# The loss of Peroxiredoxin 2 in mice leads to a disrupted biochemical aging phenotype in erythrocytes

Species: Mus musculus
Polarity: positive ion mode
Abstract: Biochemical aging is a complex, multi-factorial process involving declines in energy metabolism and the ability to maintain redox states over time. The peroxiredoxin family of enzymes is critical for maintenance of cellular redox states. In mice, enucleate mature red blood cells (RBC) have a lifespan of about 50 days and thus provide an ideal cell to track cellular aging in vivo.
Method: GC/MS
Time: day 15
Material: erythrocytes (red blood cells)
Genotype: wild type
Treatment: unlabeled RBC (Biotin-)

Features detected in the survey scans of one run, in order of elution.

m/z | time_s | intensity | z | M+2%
209.1 | 722 | 9.5e4 | - | -
68.1 | 723 | 7.1e4 | - | -
82.2 | 723 | 6.1e4 | - | -
72.2 | 724 | 9.8e4 | - | -
77.0 | 724 | 9.4e4 | - | -
117.1 | 724 | 3.0e5 | 1 | 15
129.1 | 724 | 2.6e5 | - | -
339.2 | 724 | 2.2e5 | 1 | -
131.2 | 724 | 1.1e5 | - | -
96.1 | 724 | 1.1e5 | - | -
67.1 | 724 | 1.0e5 | - | -
110.1 | 724 | 9.0e4 | - | -
132.2 | 724 | 7.2e4 | - | -
83.1 | 724 | 6.7e4 | - | -
130.0 | 724 | 6.6e4 | - | -
111.1 | 724 | 6.3e4 | - | -
54.1 | 724 | 6.2e4 | - | -
55.1 | 724 | 2.3e5 | - | -
145.2 | 724 | 1.4e5 | - | -
69.0 | 724 | 1.4e5 | - | -
339.5 | 724 | 1.3e5 | 1 | -
109.1 | 724 | 1.3e5 | - | -
133.2 | 724 | 1.1e5 | - | -
95.2 | 724 | 1.0e5 | - | -
191.1 | 724 | 1.0e5 | - | -
97.1 | 724 | 8.8e4 | - | -
183.1 | 724 | 8.8e4 | - | -
81.2 | 724 | 7.9e4 | - | -
98.1 | 724 | 7.2e4 | - | -
57.1 | 724 | 6.5e4 | - | -
206.4 | 727 | 1.3e5 | - | -
280.9 | 727 | 8.4e4 | - | -
281.2 | 727 | 1.6e5 | - | -
207.6 | 728 | 1.9e5 | - | -
96.1 | 729 | 9.4e4 | - | -
132.2 | 729 | 2.9e5 | - | -
74.1 | 729 | 2.2e5 | - | -
55.2 | 729 | 2.2e5 | - | -
69.2 | 729 | 1.4e5 | - | -
201.3 | 729 | 9.0e4 | - | -
297.2 | 729 | 8.3e4 | - | -
61.1 | 729 | 8.2e4 | - | -
130.0 | 729 | 7.8e4 | - | -
67.1 | 729 | 7.2e4 | - | -
56.2 | 729 | 6.9e4 | - | -
143.3 | 729 | 6.5e4 | - | -
97.1 | 729 | 6.2e4 | - | -
131.2 | 730 | 1.6e5 | - | -
116.1 | 730 | 1.6e5 | - | -
57.1 | 730 | 1.4e5 | - | -
146.1 | 730 | 1.0e5 | - | -
83.1 | 730 | 6.8e4 | - | -
98.3 | 730 | 6.1e4 | - | -
133.1 | 730 | 1.1e5 | - | -
216.9 | 730 | 6.9e4 | - | -
206.3 | 730 | 1.2e5 | - | -
77.2 | 731 | 9.1e4 | - | -
76.9 | 731 | 8.3e4 | - | -
193.1 | 731 | 7.0e4 | - | -
156.1 | 732 | 2.8e5 | - | -
172.4 | 732 | 1.2e5 | - | -
143.0 | 732 | 1.1e5 | - | -
115.5 | 732 | 9.7e4 | - | -
157.2 | 732 | 9.5e4 | - | -
100.1 | 732 | 7.3e4 | - | -
201.2 | 732 | 7.1e4 | - | -
126.0 | 732 | 6.1e4 | - | -
86.1 | 732 | 1.4e5 | - | -
160.3 | 732 | 1.2e5 | - | -
129.1 | 732 | 9.0e4 | - | -
72.3 | 732 | 7.8e4 | - | -
143.4 | 732 | 7.7e4 | - | -
59.2 | 732 | 7.0e4 | - | -
172.0 | 732 | 7.0e4 | - | -
55.4 | 732 | 8.2e4 | - | -
146.5 | 734 | 1.1e5 | - | -
149.1 | 734 | 7.8e4 | - | -
96.0 | 734 | 8.8e4 | - | -
209.0 | 734 | 7.2e4 | - | -
72.2 | 735 | 7.4e4 | - | -
341.2 | 735 | 6.3e4 | - | -
299.3 | 735 | 7.0e4 | - | -
117.1 | 735 | 6.6e4 | - | -
148.1 | 735 | 7.1e4 | - | -
220.6 | 737 | 6.2e4 | - | -
209.2 | 738 | 1.2e5 | - | -
146.7 | 739 | 1.1e5 | - | -
69.0 | 740 | 8.4e4 | - | -
206.2 | 741 | 1.0e5 | - | -
341.0 | 741 | 6.3e4 | 1 | -
206.5 | 741 | 1.7e5 | - | -
73.6 | 741 | 6.5e4 | - | -
204.0 | 742 | 1.3e5 | - | -
146.5 | 742 | 1.1e5 | - | -
280.6 | 742 | 8.2e4 | - | -
191.1 | 743 | 7.8e4 | - | -
206.7 | 744 | 1.5e5 | - | -
299.1 | 744 | 8.4e4 | - | -
148.1 | 744 | 6.7e4 | - | -
77.2 | 745 | 1.0e5 | - | -
129.0 | 745 | 8.8e4 | - | -
72.1 | 745 | 7.0e4 | - | -
105.1 | 745 | 2.9e5 | - | -
55.1 | 745 | 2.7e5 | - | -
71.1 | 745 | 2.1e5 | - | -
69.0 | 745 | 1.6e5 | - | -
281.1 | 745 | 1.4e5 | - | -
78.1 | 745 | 1.2e5 | - | -
67.0 | 745 | 1.1e5 | - | -
117.1 | 745 | 1.0e5 | - | -
54.3 | 745 | 9.9e4 | - | -
65.0 | 745 | 9.5e4 | - | -
69.3 | 745 | 9.3e4 | - | -
106.1 | 745 | 9.0e4 | - | -
300.1 | 745 | 8.3e4 | - | -
97.2 | 745 | 8.0e4 | - | -
83.1 | 745 | 7.3e4 | - | -
89.1 | 745 | 6.8e4 | - | -
76.3 | 745 | 6.8e4 | - | -
79.1 | 745 | 6.4e4 | - | -
104.1 | 745 | 2.2e5 | - | -
133.0 | 745 | 2.2e5 | - | -
103.1 | 745 | 1.3e5 | - | -
134.2 | 745 | 8.9e4 | - | -
70.1 | 745 | 8.0e4 | - | -
76.9 | 745 | 7.7e4 | - | -
301.6 | 745 | 7.4e4 | - | -
56.1 | 745 | 7.3e4 | - | -
51.1 | 745 | 7.3e4 | - | -
120.2 | 745 | 6.2e4 | - | -
145.5 | 745 | 6.6e4 | - | -
74.2 | 748 | 9.4e4 | - | -
149.4 | 748 | 6.2e4 | - | -
209.2 | 749 | 9.0e4 | - | -
59.1 | 749 | 7.2e4 | - | -
298.8 | 749 | 6.9e4 | - | -
96.1 | 750 | 1.0e5 | - | -
74.4 | 750 | 1.1e5 | - | -
86.1 | 750 | 9.5e4 | - | -
217.1 | 751 | 7.9e4 | 1 | -
204.2 | 751 | 1.1e5 | - | -
191.1 | 751 | 8.6e4 | - | -
146.4 | 752 | 9.8e4 | - | -
190.3 | 752 | 7.3e4 | - | -
299.2 | 752 | 9.4e4 | - | -
66.1 | 752 | 6.4e4 | - | -
193.1 | 752 | 9.1e4 | - | -
206.0 | 752 | 7.3e4 | - | -
57.1 | 754 | 8.7e4 | - | -
111.3 | 754 | 6.2e4 | - | -
97.0 | 754 | 6.2e4 | - | -
69.1 | 755 | 1.4e5 | - | -
56.1 | 755 | 8.9e4 | - | -
83.1 | 755 | 8.9e4 | - | -
206.3 | 755 | 1.1e5 | - | -
96.1 | 755 | 7.4e4 | - | -
71.2 | 755 | 6.2e4 | - | -
119.1 | 756 | 1.9e5 | - | -
74.2 | 756 | 1.6e5 | - | -
106.0 | 756 | 1.2e5 | - | -
95.2 | 756 | 9.8e4 | - | -
94.1 | 756 | 7.9e4 | - | -
128.8 | 756 | 7.7e4 | - | -
78.1 | 756 | 6.5e4 | - | -
174.4 | 756 | 6.4e4 | 1 | -
79.1 | 756 | 2.7e5 | - | -
80.1 | 756 | 2.1e5 | - | -
55.1 | 756 | 1.8e5 | - | -
93.1 | 756 | 1.8e5 | - | -
67.2 | 756 | 1.7e5 | - | -
91.1 | 756 | 1.6e5 | - | -
208.1 | 756 | 1.6e5 | - | -
281.1 | 756 | 1.4e5 | - | -
117.2 | 756 | 1.4e5 | - | -
105.2 | 756 | 1.4e5 | - | -
133.1 | 756 | 1.2e5 | - | -
116.6 | 756 | 1.2e5 | - | -
77.1 | 756 | 1.0e5 | - | -
72.1 | 756 | 9.8e4 | - | -
129.2 | 756 | 8.7e4 | - | -
131.2 | 756 | 8.4e4 | - | -
205.4 | 756 | 8.1e4 | - | -
120.2 | 756 | 7.8e4 | - | -
66.2 | 756 | 7.8e4 | - | -
121.0 | 756 | 7.5e4 | - | -
81.1 | 756 | 7.3e4 | - | -
146.3 | 756 | 8.5e4 | - | -
285.2 | 757 | 6.4e4 | - | -
132.8 | 758 | 9.3e4 | - | -
149.2 | 758 | 8.8e4 | - | -
145.5 | 759 | 6.6e4 | - | -
131.1 | 759 | 6.2e4 | - | -
55.1 | 760 | 7.3e4 | - | -
69.0 | 760 | 6.8e4 | - | -
342.2 | 760 | 6.3e4 | 1 | -
206.6 | 760 | 2.1e5 | - | -
299.1 | 761 | 9.8e4 | - | -
206.2 | 762 | 7.9e4 | - | -
57.2 | 762 | 7.4e4 | - | -
77.1 | 762 | 1.0e5 | - | -
